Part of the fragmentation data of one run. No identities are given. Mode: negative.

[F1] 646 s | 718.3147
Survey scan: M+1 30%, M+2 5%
312.291:100
313.294:22
578.270:2

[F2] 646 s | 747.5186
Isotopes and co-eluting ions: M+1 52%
116.927:12
145.033:13
152.994:14
255.236:31
281.250:20
282.277:15
747.513:100

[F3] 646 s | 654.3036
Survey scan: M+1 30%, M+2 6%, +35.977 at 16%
112.986:8
118.992:85
119.996:5
162.983:100
163.985:9
312.290:37
313.296:8
352.280:4

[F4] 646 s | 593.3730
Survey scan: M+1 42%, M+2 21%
116.928:52
161.100:72
255.238:8
329.234:8
531.374:11
533.354:100
534.352:58
535.352:30
536.344:7

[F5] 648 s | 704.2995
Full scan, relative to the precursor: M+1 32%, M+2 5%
312.292:9
641.572:13
642.575:100
643.577:35
644.578:9
645.581:3

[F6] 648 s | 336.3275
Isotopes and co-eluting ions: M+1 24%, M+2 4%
336.329:100

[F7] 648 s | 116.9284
100.926:39
116.929:100

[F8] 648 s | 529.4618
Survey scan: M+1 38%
527.446:12
529.463:100

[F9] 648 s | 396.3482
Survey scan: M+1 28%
336.326:100

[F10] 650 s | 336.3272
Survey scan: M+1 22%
156.942:9
336.326:100

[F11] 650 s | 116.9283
100.926:46
116.928:100

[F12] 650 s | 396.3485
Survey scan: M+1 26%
314.959:100

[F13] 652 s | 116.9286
100.926:49
116.928:100

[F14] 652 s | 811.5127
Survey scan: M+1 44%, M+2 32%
126.905:39
811.517:100

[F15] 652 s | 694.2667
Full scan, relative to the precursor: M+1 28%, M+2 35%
126.904:100
531.376:88

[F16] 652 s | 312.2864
311.170:23
312.290:100

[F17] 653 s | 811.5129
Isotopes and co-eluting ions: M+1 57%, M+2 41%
116.929:14
126.904:34
303.231:8
811.514:100

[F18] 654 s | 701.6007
641.573:100
642.573:47
643.575:11

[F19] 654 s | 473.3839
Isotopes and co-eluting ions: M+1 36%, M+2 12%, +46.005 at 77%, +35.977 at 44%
143.105:3
219.088:14
220.089:6
387.271:13
457.356:10
473.385:100

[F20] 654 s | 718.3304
312.291:100
313.294:19
314.299:3
680.618:5
716.600:10

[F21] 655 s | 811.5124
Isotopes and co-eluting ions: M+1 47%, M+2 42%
116.926:11
126.905:30
811.512:100

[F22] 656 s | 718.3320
312.291:100
313.294:26
314.294:2
578.278:2
680.619:8
681.620:5
716.593:8

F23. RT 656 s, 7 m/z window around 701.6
641.573:100
642.575:55
643.575:17
644.575:3
701.594:30
702.597:14
703.595:5

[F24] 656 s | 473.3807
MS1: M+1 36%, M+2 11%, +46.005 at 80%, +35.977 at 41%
219.087:11
387.278:5
457.350:8
458.358:5
473.386:100

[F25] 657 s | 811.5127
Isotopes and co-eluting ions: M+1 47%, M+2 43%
116.928:23
126.905:21
811.513:100

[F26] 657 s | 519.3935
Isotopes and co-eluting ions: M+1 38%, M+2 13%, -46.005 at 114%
162.101:5
473.385:100
474.387:48
475.384:4

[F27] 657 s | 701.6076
641.574:100
642.576:50
643.576:12

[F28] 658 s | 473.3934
219.087:100
387.273:63
388.278:42
457.355:72
458.338:42
458.358:82

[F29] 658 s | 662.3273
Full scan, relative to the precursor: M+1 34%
145.073:7
255.238:8
363.186:19
531.370:34
532.373:11
601.450:53
602.446:7
602.460:10
617.481:100
618.488:41

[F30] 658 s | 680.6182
116.927:30
126.909:34
312.288:62
618.489:28
680.616:100

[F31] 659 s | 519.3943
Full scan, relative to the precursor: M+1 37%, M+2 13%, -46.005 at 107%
473.384:100
474.389:43
475.389:12

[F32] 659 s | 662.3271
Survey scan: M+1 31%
126.906:12
363.185:43
364.195:10
531.373:54
532.369:14
601.455:42
602.456:18
617.481:100
618.486:44
640.450:14

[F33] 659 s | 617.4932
144.989:5
363.185:74
364.187:24
365.184:16
531.373:100
532.367:21
532.378:24
533.373:14
601.455:87
602.456:36
603.447:7
603.463:7
617.485:39

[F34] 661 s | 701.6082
641.573:100
642.576:44
643.574:11

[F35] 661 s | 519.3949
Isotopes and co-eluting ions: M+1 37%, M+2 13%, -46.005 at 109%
473.386:100
474.385:26
475.394:5

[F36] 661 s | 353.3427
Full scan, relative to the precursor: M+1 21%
116.928:13
353.342:100

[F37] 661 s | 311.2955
274.883:100
311.298:77

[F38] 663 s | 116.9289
100.926:34
116.929:100

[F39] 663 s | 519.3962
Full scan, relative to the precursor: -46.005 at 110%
473.386:100
474.389:34
475.384:6

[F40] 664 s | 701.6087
312.288:2
641.574:100
642.577:49
643.576:14

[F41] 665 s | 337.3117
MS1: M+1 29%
336.324:100
337.318:96

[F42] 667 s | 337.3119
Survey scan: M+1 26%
337.311:100

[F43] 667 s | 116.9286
100.926:31
111.809:2
116.929:100

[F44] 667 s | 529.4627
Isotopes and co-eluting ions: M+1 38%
527.442:7
529.462:100

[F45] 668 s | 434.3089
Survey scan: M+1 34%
126.905:63
312.287:94
339.328:100
397.366:53

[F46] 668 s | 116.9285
100.926:34
116.929:100

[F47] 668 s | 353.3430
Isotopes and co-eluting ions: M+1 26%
256.236:3
353.344:100

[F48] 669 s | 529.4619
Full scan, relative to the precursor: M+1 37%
527.451:4
529.463:100

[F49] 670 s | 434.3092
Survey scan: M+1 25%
139.022:100
312.288:67
391.398:53

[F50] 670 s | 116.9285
100.926:44
116.929:100

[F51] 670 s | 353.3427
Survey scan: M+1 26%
353.342:100

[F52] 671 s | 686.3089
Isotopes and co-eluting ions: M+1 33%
312.292:3
353.341:5
641.572:100
642.575:27
643.582:4

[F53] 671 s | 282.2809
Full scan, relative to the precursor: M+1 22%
281.247:100

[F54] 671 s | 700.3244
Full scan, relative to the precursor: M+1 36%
312.290:7
641.573:100
642.575:25

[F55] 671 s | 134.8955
100.925:17
134.895:100

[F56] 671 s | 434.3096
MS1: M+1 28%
116.928:100

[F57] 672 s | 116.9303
100.459:1
100.848:1
100.926:41
108.261:1
116.928:100

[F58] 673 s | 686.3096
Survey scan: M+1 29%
353.343:6
354.343:5
357.281:4
536.325:3
641.573:100
642.577:23

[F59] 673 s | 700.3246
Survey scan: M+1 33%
312.292:11
641.573:100
642.578:31

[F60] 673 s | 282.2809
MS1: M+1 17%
282.253:100

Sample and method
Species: Asparagopsis taxiformis
Mass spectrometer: Bruker timsTOF
Material: gametophyte thalli
Time: Winter
Sampling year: 2021
Sample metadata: fractiontype: I'; sample source: sample; temp: 20
Title: Seasonal Signatures in Asparagopsis taxiformis (Rhodophyta) Holobiont: Linking Epiphytic Microbial Communities, Metabolite Profiles, and Bioactivity
